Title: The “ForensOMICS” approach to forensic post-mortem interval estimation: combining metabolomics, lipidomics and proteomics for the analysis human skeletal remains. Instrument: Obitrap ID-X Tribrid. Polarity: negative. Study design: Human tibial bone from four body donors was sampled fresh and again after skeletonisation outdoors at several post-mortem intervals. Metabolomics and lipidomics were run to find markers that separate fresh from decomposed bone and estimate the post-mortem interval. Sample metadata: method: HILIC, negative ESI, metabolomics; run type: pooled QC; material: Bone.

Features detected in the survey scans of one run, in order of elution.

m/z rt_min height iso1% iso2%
879.548 5.37 1.9e5 57 13
1189.751 5.37 5.5e4 85 -
833.559 5.38 2.0e5 52 11
719.564 5.38 4.8e4 54 -
830.598 5.39 1.9e5 66 20
686.482 5.39 1.1e5 - -
715.472 5.39 5.4e4 53 -
712.498 5.40 1.5e5 - -
647.484 5.40 1.0e5 53 -
804.582 5.40 8.9e4 48 27
835.613 5.40 8.3e4 - -
1111.930 5.40 4.5e4 79 -
809.484 5.40 4.5e4 - -
1085.914 5.41 6.7e4 - -
622.467 5.41 5.8e4 - -
813.534 5.42 1.9e5 57 15
687.480 5.42 7.3e4 - -
1191.765 5.42 6.3e4 73 -
685.479 5.43 1.6e5 - -
713.501 5.43 6.5e4 35 -
881.521 5.44 7.5e4 74 -
949.508 5.44 5.0e4 51 -
1028.229 5.45 8.1e4 88 61
1139.696 5.45 5.5e4 78 -
1086.918 5.45 4.7e4 46 -
643.468 5.46 5.2e4 - -
653.497 5.47 2.1e5 42 -
1129.668 5.47 7.7e4 87 74
561.453 5.47 7.3e4 38 -
1027.228 5.47 6.2e4 - -
1103.225 5.48 7.3e4 89 96
749.543 5.49 5.9e4 - -
446.374 5.50 1.6e5 34 -
578.866 5.50 4.5e4 - -
497.261 5.51 2.2e5 33 -
564.424 5.51 5.5e4 56 -
523.277 5.51 5.3e4 - -
789.585 5.52 2.2e5 58 -
651.481 5.52 9.5e4 51 -
773.530 5.54 7.5e4 50 19
